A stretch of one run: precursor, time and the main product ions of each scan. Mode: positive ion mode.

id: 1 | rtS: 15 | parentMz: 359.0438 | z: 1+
m/e,Relative intensity (%)
62.9821,10
96.9216,2
132.0031,11
134.0187,5
138.0524,5
146.0188,5
160.0341,3
175.0457,2
178.0086,1
189.0607,3
199.9904,20
204.0242,16
226.0060,4
243.0331,2
255.0326,9
257.0482,9
269.0480,59
270.0510,2
271.0628,2
283.0269,2
287.0584,17
301.0377,15
313.0382,2
315.0532,5
341.0332,2
359.0436,100

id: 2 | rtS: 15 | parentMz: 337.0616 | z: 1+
m/e,Relative intensity (%)
62.9821,4
72.0810,2
77.9689,1
80.9479,3
82.9451,1
104.9922,1
132.0030,20
134.0186,1
138.0524,8
146.0187,6
160.0342,4
162.0499,2
164.0293,4
174.0140,1
175.0452,10
178.0084,7
182.0421,2
189.0606,2
190.0083,1
191.0762,1
203.0406,1
203.0764,16
204.0241,31
205.0281,1
217.0558,7
221.0529,2
221.0871,6
233.0505,6
235.0669,2
247.0661,7
261.0451,4
265.0652,1
275.0599,1
279.0558,18
293.0716,1
337.0612,100

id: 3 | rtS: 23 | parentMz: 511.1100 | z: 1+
m/e,Relative intensity (%)
56.9653,3
162.0071,3
199.0753,3
222.7428,2
225.0544,14
243.0657,18
261.0755,3
269.0448,14
287.0539,43
305.0649,12
331.0448,100
332.0474,4
391.2812,3
439.7429,3
488.7384,3

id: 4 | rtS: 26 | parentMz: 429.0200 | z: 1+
m/e,Relative intensity (%)
56.9652,4
130.0169,2
164.0234,3
199.0752,10
209.1145,2
225.0545,21
243.0650,35
261.0759,4
269.0428,16
287.0546,62
287.0867,3
305.0648,22
331.0440,100
331.0833,4
332.0468,4
337.0247,3
349.0551,8
366.9879,2
390.3113,3

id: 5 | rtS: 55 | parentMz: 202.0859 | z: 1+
m/e,Relative intensity (%)
83.0379,4
156.0806,20
157.0756,7
184.0756,100
202.0857,43

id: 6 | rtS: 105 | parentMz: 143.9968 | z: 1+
m/e,Relative intensity (%)
78.9971,4
84.9597,100
97.0075,16
102.0127,4
102.9701,22
120.0234,52
120.9807,11
121.0268,2
122.0191,47

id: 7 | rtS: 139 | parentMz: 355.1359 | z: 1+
m/e,Relative intensity (%)
190.1225,37
208.1318,7
355.1362,100

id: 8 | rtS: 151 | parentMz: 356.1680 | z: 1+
m/e,Relative intensity (%)
74.0588,3
103.9738,3
126.9369,3
210.0727,3
226.2114,3
356.1696,100

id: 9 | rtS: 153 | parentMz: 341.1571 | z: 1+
m/e,Relative intensity (%)
54.0731,9
72.0218,6
89.0596,16
197.9935,7
256.7775,9
330.2697,9
341.1572,100

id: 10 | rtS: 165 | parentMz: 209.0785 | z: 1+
m/e,Relative intensity (%)
81.8712,4
84.9597,100
96.1203,4
102.9704,21
120.9808,8
125.9859,5
143.9967,26
149.0591,18
209.0786,33

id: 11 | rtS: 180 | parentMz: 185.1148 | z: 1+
m/e,Relative intensity (%)
79.8996,3
84.9598,100
93.9923,3
102.9703,20
120.9808,12
125.9864,4
143.9969,20
162.0072,18
163.9077,3
180.0191,3
185.1151,38

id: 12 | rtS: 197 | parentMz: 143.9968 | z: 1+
m/e,Relative intensity (%)
60.9581,7
78.9970,5
79.0181,11
84.9597,91
88.0231,8
97.0076,28
102.0130,5
102.9701,23
104.0083,2
120.0235,68
120.9805,8
121.0271,2
121.9656,5
122.0191,100

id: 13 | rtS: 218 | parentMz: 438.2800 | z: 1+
m/e,Relative intensity (%)
75.9849,6
89.0595,9
117.1447,6
261.8204,7
274.2162,28
438.2850,100

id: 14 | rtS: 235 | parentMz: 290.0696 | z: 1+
m/e,Relative intensity (%)
50.9715,3
56.9652,7
56.9873,3
101.9837,3
209.2646,4
267.0537,100
273.7713,3
285.0632,66
286.0660,5

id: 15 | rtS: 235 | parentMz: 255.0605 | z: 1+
m/e,Relative intensity (%)
59.0913,11
65.0906,12
159.1169,27
176.9380,24
204.0781,15
204.9317,17
223.9524,14
232.9284,34
250.9358,15
255.0597,100

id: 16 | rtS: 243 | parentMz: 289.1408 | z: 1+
m/e,Relative intensity (%)
54.9527,5
90.9766,34
100.9473,6
118.9340,5
160.0212,13
211.1545,6
272.2379,6
289.1407,100

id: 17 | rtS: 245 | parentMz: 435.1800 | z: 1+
m/e,Relative intensity (%)
92.9798,1
290.2117,5
399.1999,2
435.1749,100

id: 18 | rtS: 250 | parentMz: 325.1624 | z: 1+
m/e,Relative intensity (%)
62.9324,5
189.9590,5
190.1288,5
292.2261,6
325.1622,100

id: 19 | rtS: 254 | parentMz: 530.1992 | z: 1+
m/e,Relative intensity (%)
51.0699,5
52.0801,6
56.0713,6
77.0302,7
154.9316,10
162.1335,7
172.9431,50
190.9527,39
195.9593,27
210.8719,7
213.9680,15
363.1878,8
407.1186,14
425.1300,35
443.1402,100
444.1435,10

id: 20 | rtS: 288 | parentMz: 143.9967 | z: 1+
m/e,Relative intensity (%)
56.9652,10
60.9581,12
62.9294,20
70.0129,7
78.9971,3
79.0179,50
84.9597,74
88.0231,42
97.0075,20
97.0284,2
102.9701,17
103.9552,12
120.0235,38
120.9645,10
120.9809,8
121.9660,100
122.0191,98
134.0125,3

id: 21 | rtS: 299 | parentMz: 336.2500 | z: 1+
m/e,Relative intensity (%)
75.0683,5
80.9480,8
105.0696,23
304.2259,31
319.2432,9
336.2513,100

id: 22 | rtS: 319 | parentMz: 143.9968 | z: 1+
m/e,Relative intensity (%)
56.9653,13
60.9581,9
62.9295,12
70.0129,8
78.9972,2
79.0181,69
84.9598,51
88.0232,56
97.0078,13
102.9702,15
103.9554,9
120.0235,20
120.9648,8
120.9807,7
121.9661,100
122.0191,76

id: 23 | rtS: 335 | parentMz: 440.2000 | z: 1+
m/e,Relative intensity (%)
77.1068,8
192.2427,11
198.9074,11
237.0922,9
440.2032,100

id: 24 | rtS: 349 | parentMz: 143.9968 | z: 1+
m/e,Relative intensity (%)
56.9653,7
60.9580,10
62.9294,15
70.0128,12
79.0180,62
84.9598,46
88.0232,39
97.0074,10
102.9702,8
103.9555,8
120.0235,14
120.9646,9
120.9803,4
121.9661,100
122.0191,55

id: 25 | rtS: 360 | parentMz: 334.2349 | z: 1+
m/e,Relative intensity (%)
61.9189,4
85.0342,4
130.1425,5
171.0091,5
287.2442,5
334.2356,100

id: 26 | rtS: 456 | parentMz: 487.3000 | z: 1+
m/e,Relative intensity (%)
57.0703,34
81.0703,2
109.0481,3
263.0462,36
294.9220,3
313.7151,3
319.1087,60
375.1721,100
375.2164,5
376.1753,5
378.9056,3
431.2347,12
451.3019,31

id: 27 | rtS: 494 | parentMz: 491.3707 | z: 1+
m/e,Relative intensity (%)
57.0703,32
80.9481,8
90.9764,12
112.9016,7
379.1662,10
417.1784,10
491.3698,100

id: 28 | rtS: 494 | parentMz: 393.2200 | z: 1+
m/e,Relative intensity (%)
90.9475,3
307.1341,16
309.1501,28
311.1665,19
327.1618,22
329.1768,100
330.1818,11
347.1883,48
348.1924,5
352.1949,2

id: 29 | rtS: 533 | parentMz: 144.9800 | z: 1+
m/e,Relative intensity (%)
62.9294,20
103.9554,11
120.9647,3
121.9660,100
144.9823,3

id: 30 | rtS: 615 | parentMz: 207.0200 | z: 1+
m/e,Relative intensity (%)
115.9639,100
133.9745,34
156.9908,6
165.9912,8
184.0011,13

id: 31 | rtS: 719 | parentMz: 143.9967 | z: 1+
m/e,Relative intensity (%)
56.9652,14
60.9580,11
61.9282,4
62.9294,16
70.0128,12
79.0180,100
80.0159,2
81.0143,2
84.9597,65
88.0231,65
97.0076,5
97.0284,2
98.0963,2
102.9701,16
103.9554,8
116.9717,3
118.9673,4
119.9677,3
120.0235,9
120.9648,21
120.9803,7
121.9661,88
122.0191,33

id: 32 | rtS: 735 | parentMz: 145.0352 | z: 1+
m/e,Relative intensity (%)
62.9295,4
78.9971,2
84.9598,13
97.0076,10
102.9702,3
103.9555,3
104.0088,2
121.9661,27
122.0192,100
145.0355,2

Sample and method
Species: Homo sapiens
Acquired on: Q Exactive
Study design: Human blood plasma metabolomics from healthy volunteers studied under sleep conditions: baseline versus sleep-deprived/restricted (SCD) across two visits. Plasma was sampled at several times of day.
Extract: methanol-water (4:1)
Sampling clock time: 23:15
Material: blood plasma
Method: C18 positive mode Q Exactive
Clinical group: sleep deprivation
Time: Visit2
Title: ONR Primary - Human-Plasma
Tags: GNPS, metabolomics, sleep, humans
Repository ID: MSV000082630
